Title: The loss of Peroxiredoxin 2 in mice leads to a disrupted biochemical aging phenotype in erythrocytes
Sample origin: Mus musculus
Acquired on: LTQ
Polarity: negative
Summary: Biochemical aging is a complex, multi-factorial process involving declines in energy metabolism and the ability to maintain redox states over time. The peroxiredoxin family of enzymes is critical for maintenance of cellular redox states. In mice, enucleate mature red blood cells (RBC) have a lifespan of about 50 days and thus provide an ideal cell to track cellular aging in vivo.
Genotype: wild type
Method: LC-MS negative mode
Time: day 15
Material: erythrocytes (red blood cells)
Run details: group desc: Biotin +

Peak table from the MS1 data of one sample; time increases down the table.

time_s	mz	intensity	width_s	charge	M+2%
330	231.2	1.2e4	5	-	-
330	591.6	7.8e3	2	-	-
330	478.3	7.5e3	2	-	-
330	555.7	6.6e3	6	-	-
330	592.5	5.0e3	3	-	-
330	324.4	4.8e3	2	-	-
330	672.4	3.8e3	5	-	-
331	242.4	1.5e4	2	-	-
331	659.6	1.1e4	8	-	-
331	244.2	1.1e4	5	-	-
331	419.4	1.0e4	13	-	-
331	520.6	6.6e3	5	-	-
331	322.5	5.6e3	2	-	-
331	632.8	5.3e3	4	-	-
331	449.5	4.9e3	5	-	-
331	579.9	4.9e3	3	-	-
331	814.4	4.7e3	4	-	-
331	356.2	1.4e4	2	-	-
331	489.2	1.3e4	1	-	-
331	846.6	9.7e3	3	-	-
331	398.2	9.2e3	4	-	-
331	496.2	6.4e3	1	-	-
331	264.2	6.2e3	3	-	-
331	438.4	5.8e3	4	-	-
331	310.3	5.8e3	3	-	-
331	204.3	5.6e3	6	-	-
331	486.5	4.7e3	3	-	-
331	887.4	4.3e3	3	-	-
331	597.9	8.9e3	4	-	-
331	644.6	7.8e3	5	-	-
331	374.0	7.5e3	2	-	-
331	652.8	6.8e3	5	-	-
331	465.5	6.5e3	4	-	-
331	637.8	6.2e3	3	-	-
331	389.3	6.1e3	4	-	-
331	796.8	3.5e3	2	-	-
331	522.6	3.4e3	4	-	-
332	422.4	1.1e4	3	-	-
332	859.7	8.7e3	6	-	-
332	289.1	7.7e3	3	-	-
332	494.5	7.1e3	5	-	-
332	869.9	6.5e3	3	-	-
332	537.5	5.8e3	6	-	-
332	590.8	5.6e3	5	-	-
332	434.4	4.2e3	3	-	-
332	341.3	1.4e4	7	-	-
332	395.4	1.2e4	6	-	-
332	668.1	1.0e4	3	-	-
332	877.6	9.5e3	5	-	-
332	506.4	9.3e3	4	-	-
332	709.5	7.6e3	8	-	-
332	663.0	7.4e3	3	-	-
332	128.3	5.6e3	10	-	-
332	627.8	5.1e3	4	-	-
332	224.4	5.0e3	3	-	-
332	770.5	4.7e3	2	-	-
332	838.5	4.5e3	9	-	-
332	615.3	3.6e3	3	-	-
332	371.3	1.3e4	6	-	-
332	791.6	1.2e4	8	-	-
332	479.5	9.5e3	6	-	-
332	773.5	8.8e3	8	-	-
332	505.4	8.0e3	5	-	-
332	618.1	7.8e3	3	-	-
332	534.4	7.5e3	3	-	-
332	564.8	7.1e3	2	-	-
332	604.2	7.1e3	5	-	-
332	862.6	6.9e3	6	-	-
332	464.7	6.2e3	5	-	-
332	108.1	5.9e3	8	-	-
332	508.5	5.0e3	3	-	-
332	528.3	4.7e3	5	-	-
332	545.3	3.6e3	3	-	-
333	845.9	1.4e4	3	-	-
333	423.4	1.2e4	6	-	-
333	394.1	1.2e4	3	-	-
333	209.2	8.7e3	7	-	-
333	197.2	8.7e3	6	-	-
333	280.3	8.3e3	2	-	-
333	292.3	6.5e3	5	-	-
333	142.5	6.4e3	2	-	-
333	816.2	5.3e3	4	-	-
333	507.6	5.2e3	3	-	-
333	619.6	4.6e3	3	-	-
333	621.4	4.5e3	4	-	-
333	432.5	3.8e3	3	-	-
333	388.2	3.5e3	3	-	-
333	805.8	1.5e4	3	-	-
333	427.3	9.9e3	2	-	-
333	848.2	9.0e3	4	-	-
333	160.2	8.1e3	3	-	-
333	859.3	8.0e3	2	-	-
333	844.3	7.6e3	5	-	-
333	535.8	6.8e3	3	-	-
333	657.5	5.9e3	5	-	-
333	452.8	4.9e3	3	-	-
333	797.6	3.7e3	4	-	-
334	460.6	1.4e4	5	-	-
334	459.4	1.3e4	7	-	-
334	296.4	1.3e4	5	-	-
334	308.4	8.4e3	3	-	-
334	731.7	8.3e3	5	-	-
334	238.1	7.6e3	3	-	-
334	655.2	6.0e3	3	-	-
334	772.0	1.3e4	3	-	-
334	525.3	1.1e4	2	-	-
334	141.2	8.9e3	5	-	-
334	294.2	8.1e3	2	-	-
334	867.9	8.0e3	3	-	-
334	665.9	7.3e3	3	-	-
334	822.3	7.2e3	3	-	-
334	368.7	6.4e3	4	-	-
334	454.8	5.6e3	3	-	-
334	495.1	5.1e3	2	-	-
334	513.5	4.5e3	2	-	-
334	834.7	1.4e4	4	-	-
334	771.7	1.3e4	3	-	-
334	883.9	1.2e4	4	1	-
334	646.7	1.0e4	7	-	-
334	662.7	9.1e3	6	-	-
334	384.9	8.3e3	3	-	-
334	622.6	8.2e3	5	1	-
334	815.6	8.0e3	2	-	-
334	820.4	7.1e3	3	1	-
334	639.8	6.8e3	6	-	-
334	217.2	6.8e3	7	-	-
334	502.4	6.5e3	2	-	-
334	592.8	6.0e3	3	-	-
334	387.7	5.6e3	3	-	-
334	860.3	5.3e3	2	-	-
334	890.1	4.1e3	5	-	-
334	725.7	3.6e3	3	-	-
335	448.5	1.2e4	11	-	-
335	201.2	1.0e4	15	-	-
335	413.2	9.9e3	11	-	-
335	593.9	9.5e3	2	-	-
335	647.6	8.5e3	6	-	-
335	654.4	8.1e3	4	1	-
335	776.8	7.9e3	4	-	-
335	882.4	7.3e3	7	-	-
335	692.2	6.3e3	6	-	-
335	729.5	3.9e3	3	-	-
335	561.5	1.3e4	3	-	-
335	667.7	1.3e4	3	-	-
335	845.5	9.6e3	3	-	-
335	399.1	9.2e3	8	-	-
335	569.9	6.0e3	3	-	-
335	849.3	4.0e3	4	-	-
335	539.8	3.2e3	5	-	-
336	567.6	1.2e4	2	-	-
336	599.3	1.0e4	2	-	-
336	369.4	8.6e3	4	-	-
336	815.1	7.2e3	3	-	-
336	750.4	5.4e3	2	-	-
336	556.3	5.3e3	3	-	-
336	872.3	4.6e3	2	-	-
336	579.2	4.0e3	5	-	-
336	428.2	1.1e4	6	-	-
336	431.4	8.8e3	3	-	-
336	880.3	7.6e3	7	-	-
336	857.3	6.4e3	4	-	-
336	268.3	6.1e3	5	-	-
336	837.6	1.4e4	4	-	-
336	126.1	1.4e4	2	-	-
336	830.3	1.4e4	2	-	-
336	765.5	1.4e4	3	-	-
336	620.5	1.3e4	2	-	-
336	774.7	1.3e4	2	-	-
336	641.9	1.2e4	3	-	-
336	334.4	1.1e4	4	-	-
336	181.2	1.0e4	7	-	-
336	235.4	9.6e3	2	-	-
336	788.7	8.1e3	3	-	-
336	377.5	8.1e3	4	-	-
336	203.1	7.7e3	3	-	-
336	449.7	6.6e3	2	-	-
336	667.1	6.2e3	8	-	-
336	768.5	6.1e3	3	-	-
336	868.5	4.0e3	9	-	-
337	338.2	1.5e4	2	-	-
337	437.4	1.3e4	2	-	-
337	606.9	1.3e4	3	-	-
337	223.2	1.1e4	3	-	-
337	510.8	1.0e4	3	-	-
337	177.2	1.0e4	10	-	-
337	736.1	1.0e4	2	-	-
337	411.5	8.7e3	2	-	-
337	142.3	7.2e3	5	-	-
337	463.9	6.1e3	2	-	-
337	530.3	1.4e4	2	-	-
337	392.3	1.4e4	9	-	-
337	480.3	1.4e4	3	-	-
337	152.2	1.4e4	3	-	-
337	127.2	1.4e4	8	-	-
337	438.6	1.3e4	2	-	-
337	196.2	1.3e4	4	-	-
337	650.4	1.3e4	2	-	-
337	535.5	1.0e4	4	-	-
337	273.3	8.8e3	5	-	-
337	588.6	7.1e3	3	-	-
337	580.1	5.6e3	3	-	-
337	487.3	4.3e3	5	-	-
338	802.6	1.5e4	2	1	-
338	766.5	1.3e4	4	-	-
338	820.0	1.2e4	3	-	-
338	210.3	9.2e3	5	-	-
338	811.2	9.0e3	6	-	-
338	799.3	3.1e3	3	-	-
338	117.1	1.4e4	9	-	-
338	835.7	1.3e4	4	-	-
338	767.5	1.2e4	1	-	-
338	778.4	1.2e4	2	-	-
338	731.6	1.1e4	4	-	-
338	239.2	1.1e4	3	-	-
338	374.2	1.1e4	2	-	-
338	692.8	7.9e3	4	-	-
338	118.2	6.5e3	20	-	-
338	455.9	5.6e3	4	-	-
338	494.4	3.2e3	3	-	-
338	197.3	9.9e3	4	-	-
338	396.9	9.0e3	3	-	-
338	303.2	8.9e3	2	-	-
338	426.5	6.2e3	12	-	-
338	869.4	4.4e3	4	-	-
339	326.9	1.5e4	2	-	-
339	877.7	1.4e4	3	-	-
339	176.1	1.1e4	14	-	-
339	615.3	1.0e4	2	-	-
339	803.1	9.4e3	2	-	-
339	539.6	9.1e3	2	-	-
339	489.2	4.6e3	3	-	-
339	707.0	3.7e3	2	-	-
339	307.2	3.7e3	6	-	-
339	545.2	3.5e3	6	-	-
339	371.1	8.5e3	2	-	-
339	275.2	8.5e3	4	-	-
339	629.2	7.7e3	3	-	-
340	762.8	1.3e4	4	-	-
340	844.4	1.2e4	2	-	-
340	423.1	1.1e4	4	-	-
340	723.4	9.2e3	7	-	-
340	226.2	8.6e3	5	-	-
340	870.0	7.6e3	9	-	-
340	905.6	6.3e3	4	1	-
340	903.5	6.0e3	2	-	-
340	287.4	5.2e3	10	-	-
340	354.9	1.0e4	4	-	-
340	564.3	7.9e3	5	-	-
340	237.4	6.6e3	5	-	-
340	361.4	6.0e3	7	-	-
340	628.2	5.1e3	2	-	-
340	359.4	1.3e4	18	-	-
340	222.2	1.2e4	4	-	-
340	548.3	1.2e4	2	-	-
340	719.5	1.0e4	4	-	-
340	884.9	9.6e3	2	-	-
340	884.1	9.4e3	4	-	-
340	223.2	8.3e3	8	-	-
340	779.1	8.1e3	3	-	-
340	288.2	7.7e3	4	-	-
340	462.5	7.2e3	2	-	-
340	412.8	7.1e3	5	-	-
340	402.0	7.0e3	4	-	-
340	798.2	5.5e3	3	-	-
340	620.9	4.9e3	4	-	-
340	852.1	4.3e3	3	-	-
340	642.8	4.2e3	4	-	-
341	650.7	1.0e4	4	1	-
341	846.5	9.8e3	5	-	-
341	310.3	8.3e3	3	-	-
341	666.2	8.1e3	4	-	-
341	819.1	7.8e3	4	1	-
341	870.4	7.2e3	3	-	-
341	389.1	5.8e3	4	-	-
341	864.4	4.7e3	2	-	-
341	390.2	3.7e3	3	-	-
341	852.7	2.3e3	3	-	-
341	782.5	8.5e3	4	-	-
341	474.5	7.0e3	8	-	-
341	653.9	6.6e3	2	-	-
341	386.9	6.3e3	5	-	-
341	296.4	5.1e3	2	-	-
341	814.7	3.6e3	4	-	-
342	326.5	1.1e4	10	-	-
342	494.9	1.1e4	2	-	-
342	225.2	7.7e3	5	-	-
342	505.7	7.7e3	5	-	-
342	654.3	7.4e3	7	-	-
342	391.1	6.8e3	6	-	-
342	264.3	4.8e3	9	-	-
342	435.1	4.6e3	4	-	-
342	739.5	1.1e4	11	-	-
342	244.1	1.0e4	8	-	-
342	527.6	1.0e4	3	-	-
342	818.0	7.8e3	5	-	-
342	235.2	7.3e3	3	-	-
342	433.4	7.1e3	4	1	-
342	836.4	5.7e3	2	-	-
342	456.5	5.6e3	5	-	-
342	512.6	5.5e3	4	-	-
342	902.5	4.8e3	4	-	-
342	896.1	3.9e3	2	-	-
342	879.9	3.1e3	2	-	-
342	266.4	3.0e3	5	-	-
342	863.2	1.1e4	6	-	-
342	354.5	1.0e4	3	-	-
342	618.4	7.7e3	7	-	-
342	363.6	7.0e3	2	-	-
342	471.5	7.0e3	2	-	-
342	460.5	6.4e3	10	-	-
342	709.4	6.3e3	3	-	-
342	504.7	6.3e3	3	-	-
342	775.5	5.8e3	6	-	-
342	338.6	5.4e3	3	-	-
342	449.4	4.9e3	1	-	-
342	387.8	4.2e3	4	-	-
342	821.3	4.0e3	6	-	-
342	880.4	3.0e3	3	-	-
343	393.4	9.5e3	4	-	-
343	506.6	9.3e3	2	-	-
343	483.2	7.9e3	3	-	-
343	464.6	7.6e3	4	-	-
343	595.1	7.5e3	3	-	-
343	622.6	6.8e3	6	-	-
343	370.6	6.7e3	3	-	-
343	849.4	5.8e3	7	-	-
343	502.3	5.5e3	3	-	-
343	744.5	4.0e3	10	-	-
343	357.0	1.4e4	7	-	-
343	423.4	1.3e4	6	-	-
343	668.5	1.2e4	6	-	-
343	786.5	1.0e4	7	1	-
343	887.1	1.0e4	7	-	-
343	666.8	8.2e3	7	-	-
343	645.7	8.1e3	11	-	-
343	188.3	7.9e3	8	-	-
343	740.5	5.9e3	5	-	-
343	895.5	4.8e3	4	-	-
343	630.7	4.2e3	3	-	-
343	678.9	3.2e3	3	-	-
344	737.4	6.7e3	3	-	-
344	413.3	6.0e3	10	-	-
344	489.1	5.2e3	2	-	-
344	263.3	4.7e3	7	-	-
344	869.2	4.4e3	5	-	-
344	356.3	1.4e4	2	-	-
344	806.2	1.0e4	5	-	-
344	342.7	7.0e3	6	-	-
344	440.5	6.8e3	1	-	-
344	389.4	5.4e3	4	-	-
344	457.5	5.0e3	6	-	-
344	623.8	4.8e3	6	-	-
344	310.5	4.6e3	7	-	-
344	366.6	4.4e3	3	-	-
344	632.7	3.4e3	5	-	-
344	303.3	1.2e4	18	-	-
344	561.6	1.2e4	10	-	-
344	796.3	8.2e3	7	-	-
344	360.4	6.6e3	18	-	-
344	466.6	4.0e3	4	-	-
344	663.8	3.6e3	6	-	-
344	468.5	3.2e3	6	-	-
345	372.0	1.3e4	3	-	-
345	647.9	1.1e4	5	-	-
345	872.3	8.3e3	7	-	-
345	413.6	6.7e3	3	-	-
345	363.2	6.6e3	7	-	-
345	387.3	5.0e3	4	-	-
345	804.8	5.0e3	4	-	-
345	414.5	4.5e3	4	-	-
345	724.1	4.2e3	4	-	-
345	589.5	3.8e3	3	-	-
345	508.7	3.7e3	3	-	-
345	694.6	3.6e3	5	-	-
345	507.7	3.2e3	2	-	-
345	452.3	1.5e4	2	-	-
345	201.2	1.0e4	35	-	-
345	780.4	1.0e4	2	-	-
345	174.4	9.0e3	4	-	-
345	437.4	7.6e3	4	-	-
345	665.7	7.2e3	6	-	-
345	100.3	7.0e3	6	-	-
345	128.2	6.2e3	13	-	-
345	386.4	5.8e3	4	-	-
345	603.7	5.8e3	5	-	-
345	591.9	5.3e3	2	-	-
345	534.4	4.9e3	3	-	-
345	655.5	4.8e3	3	-	-
345	240.2	4.5e3	7	-	-
345	613.5	4.1e3	4	-	-
345	435.6	3.8e3	3	-	-
345	236.3	1.3e4	8	-	-
345	512.1	1.2e4	3	-	-
345	314.3	1.1e4	2	-	-
345	114.2	9.1e3	27	-	-
345	743.7	7.4e3	5	-	-
345	902.8	6.4e3	6	-	-
345	265.3	6.1e3	7	-	-
345	465.2	5.2e3	4	-	-
345	797.8	5.1e3	3	-	-
